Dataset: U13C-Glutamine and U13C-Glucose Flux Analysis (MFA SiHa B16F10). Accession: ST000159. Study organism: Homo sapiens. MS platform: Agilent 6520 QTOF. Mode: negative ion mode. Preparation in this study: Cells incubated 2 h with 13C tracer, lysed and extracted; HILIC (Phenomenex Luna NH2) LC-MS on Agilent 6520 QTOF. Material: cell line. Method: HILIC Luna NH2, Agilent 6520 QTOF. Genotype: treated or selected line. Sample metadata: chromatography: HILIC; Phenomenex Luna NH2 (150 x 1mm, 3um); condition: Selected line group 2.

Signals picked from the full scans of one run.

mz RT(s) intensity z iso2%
399.987 875 1.3e3 - -
390.134 875 1.3e3 - -
208.068 875 1.3e3 - -
666.160 875 1.1e3 - -
328.162 875 1.1e3 - -
278.938 876 1.3e3 - -
548.191 877 2.3e3 1 -
278.131 877 2.2e3 - -
358.016 877 2.1e3 - -
274.901 877 1.7e3 - -
257.114 877 1.4e3 - -
425.144 877 1.2e3 - -
297.106 877 1.2e3 - -
561.071 878 2.4e3 - -
254.962 878 1.4e3 - -
169.046 879 2.4e3 - -
415.988 879 1.2e3 - -
343.092 880 1.6e3 - -
178.972 880 1.2e3 - -
265.149 882 1.6e3 - -
325.027 882 1.2e3 - -
195.034 883 2.2e3 - -
272.876 884 1.0e3 - -
236.922 885 9.9e2 - -
279.050 886 1.9e3 - -
186.973 886 1.4e3 - -
201.071 887 2.0e3 - -
257.924 888 1.0e3 - -
351.105 888 1.0e3 - -
274.891 889 1.4e3 - -
195.038 892 2.3e3 - -
208.071 892 1.5e3 - -
264.011 892 1.0e3 - -
234.923 893 3.1e3 - -
292.125 893 1.8e3 - -
290.116 893 1.6e3 - -
287.911 893 1.1e3 - -
289.114 894 2.9e3 - -
364.889 894 1.7e3 1 -
265.146 894 1.6e3 - -
211.077 894 1.3e3 - -
291.117 895 1.9e3 - -
201.071 895 1.7e3 - -
258.040 895 1.3e3 - -
137.936 895 1.2e3 - -
214.915 897 1.9e3 - -
433.292 897 1.7e3 - -
325.023 897 1.5e3 - -
192.070 898 1.3e3 - -
239.020 898 1.3e3 - -
188.941 898 1.2e3 - -
210.930 900 3.1e3 - -
285.049 902 1.2e3 - -
152.931 902 1.0e3 - -
176.929 903 1.8e3 - -
150.937 903 1.4e3 - -
514.946 903 1.2e3 - -
283.262 904 1.1e3 - -
314.025 905 2.3e3 - -
265.149 905 2.3e3 - -
227.202 905 1.1e3 - -
241.058 905 1.1e3 - -
195.035 907 2.6e3 - -
442.113 907 2.3e3 - -
356.026 907 1.1e3 - -
262.093 908 1.2e3 - -
311.902 908 1.0e3 - -
290.073 909 1.2e3 - -
155.072 909 1.1e3 - -
436.970 910 2.8e3 - -
228.099 910 2.0e3 - -
345.037 911 1.7e3 - -
352.049 911 1.6e3 - -
146.039 911 1.1e3 - -
640.157 911 1.1e3 - -
210.087 911 1.0e3 - -
128.036 912 2.4e3 - -
313.093 912 2.4e3 - -
154.028 912 2.2e3 - -
254.078 912 2.0e3 - -
265.005 912 1.5e3 - -
638.148 912 1.2e3 - -
641.206 913 1.8e3 - -
635.139 913 1.4e3 1 -
314.033 913 1.3e3 - -
177.034 914 3.1e3 - -
276.101 914 2.8e3 - -
160.008 914 2.5e3 - -
288.066 914 2.0e3 - -
277.109 914 1.9e3 - -
333.076 914 1.9e3 - -
274.884 914 1.5e3 - -
635.142 914 1.5e3 1 -
289.067 914 1.4e3 - -
263.098 914 1.3e3 - -
260.092 914 1.1e3 - -
639.155 914 1.1e3 - -
440.872 915 1.3e3 1 38
259.923 915 1.1e3 - -
318.077 916 2.2e3 - -
637.149 916 1.5e3 - -
667.188 916 1.4e3 1 30
260.088 916 1.4e3 - -
321.087 916 1.1e3 - -
414.871 917 1.3e3 - -
130.043 917 1.3e3 - -
348.046 917 1.1e3 - -
350.041 918 2.8e3 - -
366.018 918 1.6e3 - -
488.027 918 1.4e3 - -
347.040 918 1.3e3 - -
320.085 918 1.3e3 - -
227.201 918 1.2e3 - -
256.084 918 1.2e3 - -
211.082 918 1.2e3 - -
233.046 919 1.8e3 - -
199.969 919 1.6e3 - -
262.090 919 1.1e3 - -
368.025 919 1.0e3 - -
346.038 920 2.7e3 - -
211.078 920 1.2e3 - -
404.232 920 1.0e3 - -
193.056 921 1.3e3 - -
1029.437 922 2.4e3 1 -
265.148 922 2.1e3 - -
661.136 922 1.5e3 - -
214.915 922 1.5e3 - -
663.145 922 1.3e3 - -
361.189 922 1.2e3 - -
405.160 923 1.5e3 - -
320.083 923 1.1e3 - -
660.131 924 2.1e3 - -
264.007 924 2.0e3 - -
433.289 924 1.8e3 - -
383.204 924 1.1e3 - -
395.869 924 1.1e3 - -
288.913 925 1.6e3 - -
662.138 925 1.4e3 - -
379.145 925 1.1e3 - -
210.923 926 2.9e3 - -
325.167 927 1.2e3 - -
663.153 927 9.8e2 - -
259.126 928 1.4e3 - -
261.129 928 1.1e3 - -
375.031 929 2.9e3 1 -
253.020 929 1.4e3 - -
391.004 929 1.3e3 - -
271.098 930 1.9e3 - -
174.059 930 1.9e3 - -
253.073 930 1.4e3 - -
155.068 930 1.1e3 - -
243.099 931 1.2e3 - -
682.972 931 1.1e3 1 -
146.036 932 1.3e3 - -
606.000 933 1.8e3 - -
259.122 933 1.7e3 - -
358.880 933 1.1e3 - -
273.124 934 3.0e3 - -
239.059 934 2.6e3 - -
351.101 934 2.4e3 - -
525.066 934 1.5e3 - -
606.995 934 1.1e3 - -
304.170 934 1.1e3 - -
373.083 935 3.1e3 - -
585.033 935 2.7e3 1 25
330.113 935 1.8e3 - -
211.080 935 1.1e3 - -
270.935 935 1.1e3 - -
217.094 936 1.7e3 - -
285.048 936 1.6e3 - -
389.068 936 1.5e3 - -
122.970 936 1.4e3 - -
361.186 936 1.2e3 - -
404.229 936 1.0e3 - -
514.946 936 1.0e3 - -
145.095 936 9.9e2 - -
233.069 937 3.1e3 - -
157.077 937 1.2e3 - -
261.074 938 1.4e3 - -
261.121 938 1.2e3 - -
276.097 938 1.0e3 - -
806.991 939 3.1e3 - -
705.991 939 2.8e3 - -
983.001 939 2.1e3 - -
966.998 939 1.9e3 - -
371.044 939 1.1e3 - -
192.069 940 3.2e3 - -
191.064 940 2.2e3 - -
176.930 940 2.2e3 - -
193.066 940 1.7e3 - -
214.910 940 1.1e3 - -
261.127 940 1.1e3 - -
283.265 941 1.1e3 - -
254.905 942 1.7e3 - -
192.066 943 2.6e3 - -
285.099 943 1.9e3 - -
156.029 943 1.8e3 - -
144.067 943 1.0e3 - -
88.042 944 2.9e3 - -
193.064 944 1.5e3 - -
